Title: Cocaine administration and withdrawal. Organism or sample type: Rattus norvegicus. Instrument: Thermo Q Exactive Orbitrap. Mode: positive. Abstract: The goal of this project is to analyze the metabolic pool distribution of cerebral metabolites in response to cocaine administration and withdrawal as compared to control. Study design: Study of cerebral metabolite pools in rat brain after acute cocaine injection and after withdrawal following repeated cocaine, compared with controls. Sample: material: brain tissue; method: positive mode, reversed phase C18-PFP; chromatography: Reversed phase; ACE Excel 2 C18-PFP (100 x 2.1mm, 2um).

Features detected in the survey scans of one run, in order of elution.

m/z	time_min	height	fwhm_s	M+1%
241.0	0.70	1.4e5	2	-
194.9	0.70	1.3e5	5	-
188.0	0.70	1.2e5	3	-
465.7	0.70	1.8e5	2	16
260.2	0.70	1.7e5	4	-
472.8	0.70	1.3e5	2	28
309.2	0.70	1.3e5	3	-
286.0	0.71	1.1e6	2	8
278.9	0.71	7.9e5	2	9
335.1	0.71	2.5e5	3	-
285.1	0.71	2.2e5	2	-
294.9	0.71	2.0e5	2	13
222.0	0.72	1.2e6	5	11
146.2	0.72	6.3e5	2	-
197.0	0.72	1.7e5	3	-
538.6	0.72	1.5e5	2	22
191.0	0.72	1.1e6	2	5
440.9	0.72	8.9e5	2	16
99.1	0.72	4.4e5	3	-
127.2	0.72	3.3e5	1	8
153.1	0.72	2.9e5	2	-
124.3	0.72	1.8e5	7	-
173.1	0.72	1.7e5	4	-
310.2	0.72	1.5e5	2	16
104.2	0.73	1.6e6	2	7
782.8	0.73	4.0e5	3	36
684.8	0.73	3.5e5	2	33
131.0	0.73	2.9e5	2	-
324.9	0.73	2.0e5	3	16
360.1	0.73	2.0e5	4	-
342.8	0.73	1.4e5	5	-
93.1	0.74	1.0e7	7	3
124.9	0.74	1.2e6	6	-
111.0	0.74	1.1e6	7	5
203.2	0.74	7.7e5	2	15
110.3	0.74	7.4e5	12	-
185.0	0.74	6.9e5	4	-
116.1	0.75	1.8e7	2	6
207.8	0.75	2.7e5	2	10
162.2	0.75	2.1e5	2	-
457.9	0.75	1.5e5	2	-
230.9	0.76	4.6e5	2	14
337.0	0.76	2.4e5	2	20
301.9	0.78	1.4e5	4	-
352.9	0.80	1.8e5	2	14
198.1	0.80	1.7e5	3	15
525.5	0.80	1.5e5	2	19
272.0	0.80	5.5e5	2	11
508.8	0.80	3.6e5	2	23
758.7	0.81	3.5e5	2	26
602.8	0.82	1.7e5	6	22
175.1	0.83	2.1e6	2	9
486.7	0.83	4.1e5	3	21
522.0	0.83	7.6e5	3	19
504.7	0.83	5.5e5	2	17
255.1	0.85	2.0e6	2	13
295.1	0.87	2.3e5	2	14
150.1	0.87	1.3e6	2	10
666.8	0.90	1.1e6	2	26
683.9	0.90	6.6e5	3	20
666.1	0.90	2.0e5	3	-
683.3	0.90	1.3e5	3	-
278.1	0.92	6.7e5	3	13
160.2	0.92	3.4e5	2	15
416.8	0.93	1.5e5	2	18
433.9	0.93	1.5e5	3	22
174.1	0.95	2.3e5	2	-
666.8	0.96	6.4e5	2	30
683.9	0.96	5.3e5	2	26
154.1	0.96	1.5e5	2	20
784.0	0.97	4.8e5	2	31
118.1	0.98	2.3e7	2	5
234.9	0.98	7.1e5	2	10
209.8	0.98	1.9e5	2	13
244.0	0.98	5.4e5	2	11
486.9	0.98	1.4e5	2	25
146.1	0.99	1.0e6	2	7
130.1	1.03	5.1e5	2	11
845.3	1.03	1.3e5	4	-
189.2	1.05	3.9e5	2	12
113.1	1.05	2.2e5	2	-
828.8	1.06	1.2e6	4	33
846.0	1.06	5.8e5	4	35
828.1	1.06	1.6e5	4	-
204.2	1.08	2.0e5	2	-
256.2	1.08	1.7e5	2	14
170.1	1.09	9.0e6	2	8
338.8	1.09	1.7e5	2	16
166.9	1.09	1.3e5	2	-
998.0	1.10	3.0e5	2	46
130.2	1.10	4.4e5	2	-
185.1	1.11	1.6e5	2	-
169.1	1.12	1.5e6	3	-
336.9	1.12	5.7e5	2	15
672.4	1.12	3.9e5	2	-
504.4	1.12	3.4e5	1	22
124.1	1.12	1.6e6	2	-
153.1	1.13	2.3e7	2	6
504.6	1.13	2.1e5	1	-
488.5	1.13	2.0e5	2	17
304.7	1.13	1.7e5	1	-
656.3	1.14	1.4e5	2	25
150.1	1.14	2.4e6	1	10
198.1	1.14	9.4e5	1	11
102.2	1.14	2.4e5	28	-
280.1	1.15	2.8e6	2	11
990.9	1.15	4.4e5	4	42
137.1	1.16	1.3e6	2	8
123.1	1.16	2.1e5	2	-
230.2	1.16	2.0e5	2	20
149.1	1.16	1.6e5	3	-
114.2	1.17	8.8e5	2	9
166.1	1.17	2.1e5	5	-
286.3	1.21	1.2e5	2	13
658.1	1.24	2.5e5	2	14
747.4	1.24	2.2e5	3	-
666.5	1.24	1.3e5	2	-
316.2	1.24	4.0e5	2	35
748.1	1.24	1.9e5	3	-
819.8	1.25	4.6e5	2	-
739.1	1.25	3.8e5	3	-
837.8	1.25	1.6e5	2	-
346.2	1.25	1.6e5	2	16
756.2	1.25	1.3e5	3	-
820.3	1.26	6.9e5	2	-
828.6	1.26	3.4e5	2	75
837.1	1.26	1.3e5	3	-
901.0	1.27	4.4e5	2	-
202.2	1.27	3.0e5	2	16
901.6	1.27	2.5e5	3	-
981.9	1.27	1.9e5	4	50
918.3	1.27	1.5e5	2	27
910.3	1.28	1.7e5	3	27
909.5	1.28	1.6e5	3	-
990.5	1.28	1.5e5	3	-
153.1	1.28	6.1e5	2	8
124.1	1.28	4.2e5	2	-
259.1	1.28	3.5e5	2	12
107.2	1.28	2.0e5	3	7
312.1	1.28	1.3e5	3	18
391.0	1.29	2.4e5	2	16
139.0	1.29	2.3e5	3	9
221.2	1.29	1.9e5	2	-
332.0	1.29	1.9e5	3	-
241.2	1.30	4.5e5	5	14
330.8	1.30	1.5e5	2	-
225.1	1.30	7.0e6	2	10
130.1	1.30	8.5e5	2	8
353.7	1.30	3.9e5	2	18
223.2	1.30	2.9e5	2	-
162.0	1.30	2.7e5	2	-
387.2	1.30	2.0e5	2	18
147.1	1.31	1.9e5	2	-
233.2	1.33	4.5e5	2	16
374.2	1.33	2.4e5	2	-
429.8	1.34	1.1e6	2	17
673.5	1.34	6.0e5	2	17
488.7	1.34	5.2e5	2	20
222.1	1.34	1.8e5	2	-
917.6	1.34	1.3e5	1	-
487.9	1.34	1.2e5	2	-
186.1	1.34	6.7e6	2	10
429.0	1.34	2.2e5	2	-
375.0	1.34	1.5e5	2	-
190.1	1.34	1.4e5	2	16
245.1	1.35	1.5e6	2	14
182.2	1.35	8.7e5	2	13
326.2	1.36	2.1e5	2	20
118.2	1.36	6.2e5	2	-
196.1	1.37	7.3e5	2	13
387.0	1.37	3.1e5	2	-
361.1	1.37	1.4e5	2	23
174.2	1.38	1.4e5	2	-
238.1	1.39	9.7e5	2	12
119.1	1.39	7.0e5	2	6
136.1	1.39	4.4e5	2	9
150.9	1.39	2.4e5	2	-
245.2	1.40	2.1e5	2	-
181.1	1.40	1.9e5	4	-
386.0	1.40	3.1e5	2	-
164.2	1.41	2.4e5	2	12
145.1	1.42	1.6e5	9	-
152.1	1.43	1.9e5	2	-
135.1	1.43	1.8e5	2	-
312.7	1.45	5.3e5	1	-
468.3	1.45	3.1e5	2	-
469.0	1.45	1.8e5	3	-
268.1	1.45	1.3e5	2	20
423.9	1.45	1.3e5	2	21
537.9	1.46	3.8e5	2	-
132.1	1.47	2.6e7	2	7
262.8	1.47	1.0e6	2	13
252.1	1.47	2.9e5	2	12
262.1	1.47	2.6e5	2	-
96.2	1.47	2.4e5	3	-
86.3	1.47	1.4e5	2	-
284.1	1.49	2.0e6	1	13
551.1	1.49	2.4e5	1	-
269.0	1.50	3.3e6	2	13
551.8	1.50	9.1e5	1	26
